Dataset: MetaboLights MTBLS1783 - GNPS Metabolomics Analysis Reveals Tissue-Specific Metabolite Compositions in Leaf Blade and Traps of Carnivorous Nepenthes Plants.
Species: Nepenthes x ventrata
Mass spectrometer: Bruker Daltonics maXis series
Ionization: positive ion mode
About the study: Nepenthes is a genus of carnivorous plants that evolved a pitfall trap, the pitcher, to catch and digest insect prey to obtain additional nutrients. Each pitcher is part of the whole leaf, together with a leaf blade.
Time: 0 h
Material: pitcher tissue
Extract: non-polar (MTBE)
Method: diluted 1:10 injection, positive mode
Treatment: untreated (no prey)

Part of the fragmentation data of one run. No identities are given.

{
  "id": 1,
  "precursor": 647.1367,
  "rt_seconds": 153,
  "peaks": [[77.0397, 0.03], [123.0436, 0.24], [124.0482, 0.09], [139.0394, 1.00], [140.0411, 0.07], [151.0404, 0.08], [152.0468, 0.03], [153.0178, 0.33], [153.0467, 0.03], [154.0240, 0.03], [157.0634, 0.02], [163.0377, 0.04], [177.0550, 0.32], [205.0521, 0.06], [205.1082, 0.03], [231.0677, 0.03], [261.0344, 0.03], [273.0764, 0.11], [273.1175, 0.02], [279.0844, 0.04], [295.0630, 0.03], [355.1691, 0.02], [356.3913, 0.03], [357.0621, 0.06], [359.0696, 0.04], [375.0706, 0.03], [477.1280, 0.03], [495.1691, 0.02]]
}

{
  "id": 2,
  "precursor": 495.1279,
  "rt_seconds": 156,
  "peaks": [[59.0600, 0.04], [120.0800, 0.05], [127.0327, 0.05], [131.0479, 0.06], [137.0247, 0.04], [139.0388, 0.23], [140.0464, 0.06], [145.0875, 0.03], [151.0571, 0.08], [151.0763, 0.08], [153.0157, 0.04], [163.0377, 0.18], [174.1083, 0.06], [175.0366, 0.07], [177.0547, 1.00], [178.0574, 0.12], [205.0506, 0.12], [206.0496, 0.05], [223.0556, 0.04], [271.0615, 0.06], [291.0896, 0.07], [297.0793, 0.06], [315.0468, 0.05], [327.0890, 0.09], [328.0826, 0.08], [331.0786, 0.04], [335.0869, 0.05], [477.1213, 0.10]]
}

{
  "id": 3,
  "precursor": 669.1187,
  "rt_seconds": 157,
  "peaks": [[139.0731, 0.05], [176.0425, 0.10], [187.0966, 0.09], [205.0493, 0.06], [257.1021, 0.14], [265.0872, 0.07], [273.0694, 0.07], [274.0810, 0.06], [293.0475, 0.04], [295.0561, 0.05], [383.8896, 0.05], [397.0551, 0.12], [437.2478, 0.05], [440.1417, 0.04], [471.1129, 0.05], [473.1751, 0.07], [477.2612, 0.06], [485.1573, 0.11], [489.1254, 0.09], [531.0785, 0.11], [532.0854, 0.06], [631.9373, 0.07], [667.3750, 0.04], [669.1263, 1.00]]
}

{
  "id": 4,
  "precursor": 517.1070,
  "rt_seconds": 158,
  "peaks": [[143.0700, 0.06], [169.0475, 0.08], [221.1338, 0.05], [311.1506, 0.06], [341.0228, 0.10], [359.9645, 0.08], [373.9484, 0.06], [379.0782, 0.06], [461.2115, 0.10], [500.1563, 0.08], [515.2982, 0.05], [517.1075, 1.00]]
}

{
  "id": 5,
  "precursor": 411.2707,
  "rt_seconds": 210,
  "peaks": [[111.0180, 0.07], [128.0760, 0.07], [150.0132, 0.07], [225.9115, 0.07], [227.9860, 0.06], [298.0783, 0.06], [411.2726, 1.00]]
}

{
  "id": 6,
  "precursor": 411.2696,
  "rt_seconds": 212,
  "peaks": [[87.0442, 0.05], [95.0857, 0.04], [295.1511, 0.05], [303.9006, 0.03], [318.1683, 0.03], [345.1652, 0.05], [392.0776, 0.04], [393.2513, 0.04], [411.2718, 1.00]]
}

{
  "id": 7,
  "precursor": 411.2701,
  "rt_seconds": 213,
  "peaks": [[123.0802, 0.05], [153.0537, 0.04], [226.0214, 0.04], [247.2718, 0.03], [411.2730, 1.00]]
}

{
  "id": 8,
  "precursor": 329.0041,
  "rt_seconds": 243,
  "peaks": [[62.0629, 0.11], [86.0916, 0.13], [98.9839, 1.00], [105.0671, 0.10], [133.0823, 0.09], [139.0924, 0.09], [174.9922, 0.07], [176.9806, 0.05], [204.1683, 0.06], [210.1299, 0.07], [228.0940, 0.09], [301.1694, 0.13]]
}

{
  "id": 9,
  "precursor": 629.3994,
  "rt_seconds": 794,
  "peaks": [[59.0614, 0.06], [90.9773, 0.11], [106.9757, 0.09], [133.0838, 0.07], [135.1150, 0.13], [222.8733, 0.11], [227.1943, 0.10], [240.9634, 0.11], [287.1694, 0.10], [331.2974, 0.12], [459.3245, 0.08], [629.4010, 1.00]]
}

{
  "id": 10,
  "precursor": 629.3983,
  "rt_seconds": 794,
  "peaks": [[59.0619, 0.08], [73.0267, 0.09], [94.0245, 0.08], [103.0387, 0.10], [133.0830, 0.07], [155.0995, 0.07], [236.9259, 0.08], [240.9653, 0.06], [264.9726, 0.08], [286.2869, 0.08], [333.9920, 0.07], [335.6507, 0.06], [424.8719, 0.07], [494.3363, 0.06], [539.5643, 0.06], [629.4072, 1.00]]
}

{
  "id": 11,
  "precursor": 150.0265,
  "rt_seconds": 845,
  "peaks": [[52.0313, 0.03], [53.0376, 0.02], [63.0233, 0.03], [65.0388, 0.63], [65.0625, 0.03], [66.0628, 0.03], [75.0240, 0.04], [79.0527, 0.03], [81.0732, 0.03], [93.0332, 0.22], [94.0365, 0.03], [97.0027, 0.02], [100.1047, 0.03], [106.0645, 0.02], [111.0438, 0.05], [121.0382, 1.00], [122.0414, 0.08], [150.0280, 0.03]]
}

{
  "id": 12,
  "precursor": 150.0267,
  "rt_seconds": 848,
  "peaks": [[51.0234, 0.03], [65.0390, 0.98], [93.0330, 0.16], [111.0442, 0.05], [121.0294, 1.00], [121.0385, 0.93], [122.0321, 0.08], [150.0266, 0.10]]
}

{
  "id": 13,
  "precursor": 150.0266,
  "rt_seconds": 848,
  "peaks": [[65.0388, 1.00], [66.0414, 0.07], [93.0332, 0.13], [111.0437, 0.03], [121.0296, 0.80], [121.0382, 0.79], [122.0351, 0.06], [150.0266, 0.08]]
}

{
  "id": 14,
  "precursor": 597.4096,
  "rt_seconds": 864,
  "peaks": [[59.0612, 0.17], [64.9770, 0.05], [79.0532, 0.04], [133.1039, 0.06], [311.0839, 0.05], [365.0621, 0.04], [462.9388, 0.04], [463.0551, 0.05], [595.4769, 0.04], [597.4112, 1.00]]
}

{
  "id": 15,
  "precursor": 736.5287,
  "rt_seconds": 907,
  "peaks": [[45.0394, 0.05], [59.0606, 0.05], [218.9183, 0.02], [225.1098, 0.03], [255.2292, 0.05], [291.1941, 0.02], [320.2528, 0.04], [320.2849, 0.03], [428.7711, 0.03], [451.9965, 0.04], [464.3018, 0.03], [482.3115, 0.04], [492.2880, 0.03], [493.2931, 0.02], [534.2423, 0.02], [556.4767, 0.04], [557.4608, 0.03], [574.4826, 0.03], [599.5149, 0.03], [667.0946, 0.03], [707.9860, 0.03], [718.5158, 0.03], [736.5328, 1.00]]
}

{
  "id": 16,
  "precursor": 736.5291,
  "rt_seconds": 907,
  "peaks": [[64.9809, 0.04], [89.0215, 0.04], [89.0598, 0.03], [90.9779, 0.05], [127.0774, 0.02], [185.0466, 0.03], [244.8731, 0.02], [292.0705, 0.02], [294.9081, 0.03], [314.2172, 0.03], [320.2632, 0.03], [329.0944, 0.02], [444.9348, 0.02], [449.2918, 0.02], [449.3129, 0.03], [450.2881, 0.02], [482.3078, 0.02], [529.3074, 0.02], [557.4737, 0.04], [614.9214, 0.03], [655.3331, 0.02], [674.0508, 0.02], [701.0336, 0.02], [718.5367, 0.02], [719.4957, 0.02], [722.4240, 0.02], [734.4238, 0.03], [736.5340, 1.00]]
}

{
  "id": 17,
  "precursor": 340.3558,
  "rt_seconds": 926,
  "peaks": [[69.0742, 0.12], [71.0612, 0.13], [84.0800, 0.09], [85.0842, 0.14], [88.0738, 0.10], [91.0539, 0.08], [95.0852, 0.08], [102.1029, 0.08], [105.0685, 0.07], [123.0769, 0.07], [129.9895, 0.09], [130.0642, 0.09], [137.0943, 0.09], [137.1282, 0.12], [140.0768, 0.11], [150.1370, 0.08], [167.1137, 0.12], [172.9770, 0.09], [233.1618, 0.08], [234.1701, 0.08], [235.1677, 0.09], [257.2229, 0.12], [305.1377, 0.07], [338.3445, 0.05], [340.3580, 1.00]]
}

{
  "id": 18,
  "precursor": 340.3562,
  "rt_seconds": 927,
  "peaks": [[57.0720, 0.13], [60.0464, 0.07], [69.0697, 0.05], [70.0743, 0.11], [81.0695, 0.09], [86.0953, 0.04], [88.0766, 0.13], [90.9758, 0.10], [91.0570, 0.06], [93.0706, 0.07], [100.0721, 0.10], [107.0471, 0.07], [110.1057, 0.08], [115.1006, 0.08], [143.0834, 0.09], [146.0986, 0.06], [157.1413, 0.09], [175.0610, 0.08], [185.1043, 0.06], [195.0996, 0.06], [203.0263, 0.05], [214.1444, 0.08], [233.1575, 0.06], [303.3131, 0.06], [340.3568, 1.00]]
}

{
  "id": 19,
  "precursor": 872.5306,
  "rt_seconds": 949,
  "peaks": [[86.0996, 0.24], [111.0405, 0.07], [137.1340, 0.06], [146.9812, 1.00], [161.1320, 0.11], [280.1668, 0.09], [439.2207, 0.07], [466.2447, 0.06], [524.3120, 0.08], [599.5062, 0.27], [599.6431, 0.11], [601.5108, 0.06], [621.4860, 0.42], [622.4865, 0.17], [745.4833, 0.20], [746.4854, 0.37], [747.4698, 0.12], [804.5604, 0.35], [804.6331, 0.06], [805.5488, 0.25], [807.8904, 0.05]]
}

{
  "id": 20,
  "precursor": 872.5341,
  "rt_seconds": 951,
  "peaks": [[86.0958, 0.37], [86.1079, 0.09], [146.9815, 1.00], [147.0662, 0.09], [164.9930, 0.07], [263.2348, 0.06], [441.2212, 0.06], [465.2350, 0.30], [470.4532, 0.07], [471.1699, 0.07], [483.3440, 0.06], [502.3334, 0.06], [557.2654, 0.05], [599.4953, 0.35], [600.5123, 0.10], [602.4622, 0.06], [621.4819, 0.59], [622.4859, 0.25], [622.5416, 0.06], [623.4935, 0.13], [743.4695, 0.05], [745.4775, 0.45], [746.4650, 0.23], [746.5402, 0.06], [804.5496, 0.41], [805.5493, 0.14], [807.5597, 0.09], [872.5454, 0.30]]
}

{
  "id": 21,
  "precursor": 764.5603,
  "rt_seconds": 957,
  "peaks": [[83.0845, 0.12], [121.9937, 0.48], [126.1085, 0.15], [133.0842, 0.14], [187.1095, 0.14], [218.9165, 0.09], [289.2557, 0.05], [357.2284, 0.06], [371.1128, 0.06], [494.9101, 0.10], [513.1853, 0.06], [580.6182, 0.42], [594.8447, 0.07], [764.5693, 1.00]]
}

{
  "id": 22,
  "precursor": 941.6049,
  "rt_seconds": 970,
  "peaks": [[347.2224, 0.08], [434.8973, 0.11], [439.2058, 0.06], [659.3637, 0.08], [685.3763, 0.13], [686.3781, 0.08], [687.3686, 0.16], [779.5797, 0.05], [780.5665, 0.09], [907.5165, 0.09], [938.5175, 0.06], [941.6163, 1.00]]
}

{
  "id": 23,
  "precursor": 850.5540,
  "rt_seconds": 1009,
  "peaks": [[86.0979, 0.41], [95.0818, 0.08], [146.9824, 1.00], [146.9999, 0.16], [193.1063, 0.12], [265.2495, 0.06], [266.2566, 0.07], [294.9376, 0.10], [382.2864, 0.09], [441.2316, 0.08], [526.3167, 0.18], [577.5122, 0.29], [578.0507, 0.10], [579.5086, 0.07], [599.5045, 0.27], [599.5595, 0.06], [600.4649, 0.06], [600.5115, 0.30], [648.8167, 0.13], [722.4832, 0.06], [723.4888, 0.35], [724.4982, 0.20], [725.4946, 0.07], [780.5530, 0.09], [782.5640, 0.25], [783.5678, 0.12], [794.6130, 0.11], [850.5597, 0.22]]
}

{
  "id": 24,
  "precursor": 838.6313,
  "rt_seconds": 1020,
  "peaks": [[80.9481, 0.04], [117.0557, 0.05], [146.9849, 0.04], [226.9522, 0.06], [247.2390, 0.04], [355.8987, 0.03], [360.1273, 0.05], [838.6398, 1.00]]
}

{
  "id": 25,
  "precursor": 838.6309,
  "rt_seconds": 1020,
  "peaks": [[85.1013, 0.03], [203.0545, 0.03], [471.2815, 0.03], [500.3113, 0.02], [558.8188, 0.02], [655.5572, 0.03], [658.5703, 0.03], [658.6479, 0.02], [700.7953, 0.02], [782.5448, 0.02], [835.6002, 0.02], [838.6423, 1.00]]
}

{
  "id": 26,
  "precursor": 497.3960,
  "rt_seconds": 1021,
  "peaks": [[59.0602, 0.08], [86.0954, 0.08], [107.0865, 0.03], [133.0855, 0.03], [139.0720, 0.04], [151.1470, 0.03], [166.1193, 0.05], [226.9475, 0.09], [239.1585, 0.04], [273.1104, 0.05], [287.1530, 0.04], [287.1899, 0.05], [367.1724, 0.03], [370.9204, 0.03], [440.8936, 0.04], [497.3968, 1.00]]
}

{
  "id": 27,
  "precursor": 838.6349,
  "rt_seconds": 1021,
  "peaks": [[109.0623, 0.04], [146.9792, 0.03], [147.1148, 0.03], [171.1052, 0.02], [184.0725, 0.03], [298.2796, 0.02], [330.9024, 0.03], [482.8318, 0.02], [500.3150, 0.02], [528.3156, 0.03], [540.9117, 0.03], [556.1401, 0.02], [676.5778, 0.02], [690.3325, 0.02], [764.0852, 0.02], [765.7252, 0.03], [838.6398, 1.00]]
}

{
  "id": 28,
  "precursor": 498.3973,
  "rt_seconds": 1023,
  "peaks": [[59.0591, 0.10], [83.0502, 0.09], [135.1163, 0.08], [139.1111, 0.08], [145.0239, 0.09], [226.9454, 0.09], [226.9646, 0.07], [338.2527, 0.04], [371.1493, 0.05], [375.0499, 0.11], [376.2086, 0.10], [464.2565, 0.08], [482.3600, 0.05], [498.4022, 1.00]]
}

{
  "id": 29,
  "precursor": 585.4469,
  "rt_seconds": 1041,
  "peaks": [[59.0601, 0.10], [90.9756, 0.11], [105.9960, 0.10], [139.1488, 0.07], [177.0896, 0.07], [180.1107, 0.11], [213.1853, 0.11], [235.1630, 0.07], [255.9799, 0.07], [321.1112, 0.11], [335.1656, 0.06], [341.2060, 0.08], [411.1212, 0.09], [421.1491, 0.10], [430.9838, 0.09], [449.8956, 0.05], [474.3175, 0.08], [485.4011, 0.12], [530.1995, 0.07], [530.3896, 0.06], [541.4526, 0.06], [552.4548, 0.15], [553.4545, 0.09], [567.4469, 0.14], [585.4477, 1.00]]
}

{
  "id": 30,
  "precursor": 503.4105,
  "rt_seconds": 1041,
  "peaks": [[91.0525, 0.07], [99.1151, 0.08], [104.9956, 0.04], [117.0338, 0.12], [145.0276, 0.21], [146.0292, 0.05], [159.1175, 0.08], [177.0536, 1.00], [177.0771, 0.08], [178.0576, 0.12], [194.9904, 0.03], [195.0631, 0.38], [196.0676, 0.21], [209.0871, 0.05], [209.1128, 0.06], [226.0959, 0.04], [240.9665, 0.04], [259.1611, 0.08], [313.1986, 0.05], [463.2856, 0.08], [503.4105, 0.06]]
}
